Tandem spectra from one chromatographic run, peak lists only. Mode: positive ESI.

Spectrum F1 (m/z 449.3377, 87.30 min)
strong (>30%): 431.480 290.223 291.241 389.328 141.005 142.096 391.267
medium (5-30%): 288.915 85.058 308.224

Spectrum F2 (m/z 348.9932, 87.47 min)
strong (>30%): 288.983 295.856 109.100 179.029 188.983 152.028 107.000

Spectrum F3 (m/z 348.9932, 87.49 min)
strong (>30%): 331.282
medium (5-30%): 330.341 289.233 195.186 291.017 261.297 179.099 177.109 306.901 293.251

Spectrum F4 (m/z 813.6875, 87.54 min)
strong (>30%): 184.003
medium (5-30%): 795.833 754.827 754.118 755.905 796.794
weak (<5%): 571.594 585.451 753.012 795.161

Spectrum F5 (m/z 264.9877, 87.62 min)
strong (>30%): 222.977 264.988 223.979
medium (5-30%): 224.979 221.993

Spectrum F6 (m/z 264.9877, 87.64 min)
strong (>30%): 247.280 132.123
medium (5-30%): 207.228 237.268 219.219 177.157 191.043 175.005 123.096 149.130

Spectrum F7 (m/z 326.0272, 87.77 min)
strong (>30%): 265.972 267.029 308.176
medium (5-30%): 309.175 307.307 284.215 268.267 291.215 197.177 154.188

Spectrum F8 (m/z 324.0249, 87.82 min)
strong (>30%): 264.988 222.977 264.004

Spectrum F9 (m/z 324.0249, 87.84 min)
strong (>30%): 264.078 265.125 306.312 307.323 305.322
medium (5-30%): 178.987 266.149 180.035 278.196 268.245

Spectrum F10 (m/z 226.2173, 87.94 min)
strong (>30%): 166.205 208.183 181.185 185.068
medium (5-30%): 209.123 167.126 155.107 72.106 184.086 185.985

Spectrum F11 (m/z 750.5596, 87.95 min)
strong (>30%): 184.074
medium (5-30%): 185.078 626.580 186.078 366.125 582.094 545.652
weak (<5%): 413.255 508.117 449.140

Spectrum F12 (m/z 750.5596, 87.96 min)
strong (>30%): 626.646 732.679 364.313 390.349 183.912 690.564
medium (5-30%): 185.080 665.526 387.293 641.674

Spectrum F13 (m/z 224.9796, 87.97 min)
strong (>30%): 224.979
medium (5-30%): 166.958
weak (<5%): 138.001 183.113 196.966 179.028 162.001 108.904 164.923 184.969

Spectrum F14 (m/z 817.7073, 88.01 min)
strong (>30%): 183.992 799.709
medium (5-30%): 184.974 186.063 800.660
weak (<5%): 758.887 759.760 757.750 755.966 686.628

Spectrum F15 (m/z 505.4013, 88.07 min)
strong (>30%): 487.467 488.455 445.328 497.275
medium (5-30%): 447.308 459.431 496.387 420.340 249.094 421.354

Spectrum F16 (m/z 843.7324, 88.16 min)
strong (>30%): 184.000 825.816
medium (5-30%): 826.644 783.739 785.839
weak (<5%): 700.381 573.604

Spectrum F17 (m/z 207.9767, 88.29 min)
strong (>30%): 207.977
weak (<5%): 166.087 190.160 113.125 150.197 154.974

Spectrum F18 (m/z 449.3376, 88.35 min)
strong (>30%): 431.408 291.246 389.368 141.140 391.279 290.197 309.289
medium (5-30%): 432.457 142.119 85.085

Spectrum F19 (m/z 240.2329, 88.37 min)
strong (>30%): 181.049 181.986 180.078 222.135
medium (5-30%): 223.223 194.180 198.220 200.076 179.168
weak (<5%): 153.145

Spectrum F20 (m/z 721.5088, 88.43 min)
strong (>30%): 703.669 183.984 636.278 704.571 595.269 705.544 597.613 662.824
medium (5-30%): 647.766 623.710

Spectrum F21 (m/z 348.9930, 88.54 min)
strong (>30%): 288.984 123.116 159.864 179.028 134.865
medium (5-30%): 325.381 343.981 136.157 206.209 126.930

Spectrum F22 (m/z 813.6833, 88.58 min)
strong (>30%): 184.034
medium (5-30%): 795.842 753.969 728.627 754.742 755.657
weak (<5%): 796.878 184.816 770.569

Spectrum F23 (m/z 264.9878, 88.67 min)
strong (>30%): 222.977 264.988 223.979
medium (5-30%): 224.979 221.993

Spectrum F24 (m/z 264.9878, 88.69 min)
strong (>30%): 247.157 133.017 132.126
medium (5-30%): 205.141 219.068 134.127 248.240 223.266 177.122 147.143

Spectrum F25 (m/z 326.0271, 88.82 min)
strong (>30%): 266.041 267.130
medium (5-30%): 308.228 309.200 268.239 307.370 281.166 249.188 283.292 222.185

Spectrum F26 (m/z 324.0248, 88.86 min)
strong (>30%): 264.988 222.977 264.004

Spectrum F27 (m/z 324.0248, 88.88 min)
strong (>30%): 264.114 306.309 265.096
medium (5-30%): 179.074 180.111 307.267 252.225 181.189 281.294 266.118

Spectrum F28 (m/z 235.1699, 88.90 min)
strong (>30%): 118.031
medium (5-30%): 192.967 217.214 179.121
weak (<5%): 175.027

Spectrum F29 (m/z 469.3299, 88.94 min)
strong (>30%): 329.287 451.474 452.425 409.265
medium (5-30%): 330.302 410.197 384.243 411.272 385.148 381.244

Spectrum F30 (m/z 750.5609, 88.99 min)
strong (>30%): 184.074
medium (5-30%): 185.078 626.584 186.079 146.981 125.076 282.959 266.292
weak (<5%): 732.096 112.965

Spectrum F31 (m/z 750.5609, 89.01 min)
strong (>30%): 626.740 390.465 184.169 364.419 732.722
medium (5-30%): 185.097 731.788 714.698 691.085 392.331

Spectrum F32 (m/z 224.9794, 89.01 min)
strong (>30%): 224.979
medium (5-30%): 166.958
weak (<5%): 138.001 179.028 196.967 183.113 162.001 108.904 105.034 207.977

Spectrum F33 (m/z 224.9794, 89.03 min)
strong (>30%): 207.114 178.956
medium (5-30%): 189.084 183.083 184.037 165.163 182.224 196.969 167.068 123.097

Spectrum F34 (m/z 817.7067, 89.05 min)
strong (>30%): 183.986 799.795
medium (5-30%): 185.056 800.723 759.730
weak (<5%): 676.445 186.051 781.839 686.541 758.627

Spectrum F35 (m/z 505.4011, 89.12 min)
strong (>30%): 487.583 497.221 488.498
medium (5-30%): 445.252 447.356 446.226 420.187 461.098 268.215 393.422

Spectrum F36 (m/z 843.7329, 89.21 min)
strong (>30%): 184.003 825.850
medium (5-30%): 785.814 784.786
weak (<5%): 587.614 784.076 758.781

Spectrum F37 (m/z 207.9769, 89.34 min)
strong (>30%): 207.977
weak (<5%): 166.088 190.159 139.072 166.159 134.942

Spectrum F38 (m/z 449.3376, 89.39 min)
strong (>30%): 291.177 141.139 389.378 391.309 432.407 290.233 142.076
medium (5-30%): 289.114 390.410 179.134

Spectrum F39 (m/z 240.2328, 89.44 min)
strong (>30%): 181.003 182.039 180.094
medium (5-30%): 222.216 196.068 223.195 179.074 155.071 110.145 100.134

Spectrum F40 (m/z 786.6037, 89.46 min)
strong (>30%): 184.005
medium (5-30%): 727.584 769.018 726.615 663.654 768.227
weak (<5%): 769.773 702.532

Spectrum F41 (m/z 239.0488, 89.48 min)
strong (>30%): 178.975 221.271
medium (5-30%): 197.131 133.127 163.039 193.195
weak (<5%): 138.090 137.057 222.252 165.092

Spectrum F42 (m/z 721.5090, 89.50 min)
strong (>30%): 184.031 703.732 597.738 660.855 661.681
medium (5-30%): 663.787 437.456 463.557 185.142 493.106

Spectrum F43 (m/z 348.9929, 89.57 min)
strong (>30%): 288.982 149.020 340.189 138.001 325.252 181.875

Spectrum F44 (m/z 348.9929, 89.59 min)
strong (>30%): 331.345
medium (5-30%): 289.134 307.238 291.124 95.007 287.258 195.210 191.029 292.195 217.967

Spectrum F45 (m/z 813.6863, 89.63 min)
strong (>30%): 183.999 795.756
medium (5-30%): 754.616 753.442 796.736
weak (<5%): 728.464 755.665 571.700 794.937 558.577

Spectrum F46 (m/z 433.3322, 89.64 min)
strong (>30%): 98.984 149.024
medium (5-30%): 210.951 208.954 342.997
weak (<5%): 156.905 421.383 179.026 400.288 361.088

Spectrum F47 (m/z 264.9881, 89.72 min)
strong (>30%): 222.977 264.988 223.979
medium (5-30%): 224.979 221.993

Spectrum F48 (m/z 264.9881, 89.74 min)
strong (>30%): 132.052 247.286 133.079
medium (5-30%): 134.070 219.192 207.116 246.253 237.131 205.060 177.032

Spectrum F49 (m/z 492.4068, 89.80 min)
strong (>30%): 447.518 475.409 270.301 432.445 411.336 434.337 449.883 446.357
medium (5-30%): 448.705 451.251

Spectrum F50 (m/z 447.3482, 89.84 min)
strong (>30%): 289.065 141.010 307.137
medium (5-30%): 85.043 99.026 148.994
weak (<5%): 430.884

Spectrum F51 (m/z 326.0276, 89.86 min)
strong (>30%): 266.021 308.288
medium (5-30%): 267.053 307.307 263.181 309.171 268.228 113.146 283.205 271.169

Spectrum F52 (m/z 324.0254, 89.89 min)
strong (>30%): 264.988 264.004
medium (5-30%): 222.977

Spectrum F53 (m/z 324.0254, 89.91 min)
strong (>30%): 265.153 264.194 305.319 306.253 179.049 282.193
medium (5-30%): 266.261 123.081 169.151 180.079

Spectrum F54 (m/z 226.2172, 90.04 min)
strong (>30%): 166.130 208.156 167.196
medium (5-30%): 86.051 72.068 181.062 209.176 180.114 138.179 185.103

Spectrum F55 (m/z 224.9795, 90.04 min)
strong (>30%): 224.979
medium (5-30%): 166.958
weak (<5%): 179.028 138.001 183.113 196.966 184.969 162.001 197.039 164.923

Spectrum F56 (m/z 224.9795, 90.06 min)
strong (>30%): 207.151 178.989 183.959
medium (5-30%): 164.898 183.113 107.038 181.177 180.041 189.157 105.058

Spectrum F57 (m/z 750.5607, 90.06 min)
strong (>30%): 184.074
medium (5-30%): 185.078 186.077 289.727 498.962 500.076 187.186 275.232
weak (<5%): 565.105 131.057

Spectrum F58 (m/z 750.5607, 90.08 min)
strong (>30%): 626.805 732.787 184.110 390.377 364.393
medium (5-30%): 733.689 732.076 691.816 690.724 185.064

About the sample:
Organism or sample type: Homo sapiens
Instrument: LTQ Orbitrap Velos
Sample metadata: time: 48 h; treatment: mock infection (no virus); method: lipidomics LC-MS/MS, positive mode, HSS T3, LTQ Orbitrap Velos; material: primary lung fibroblasts
Data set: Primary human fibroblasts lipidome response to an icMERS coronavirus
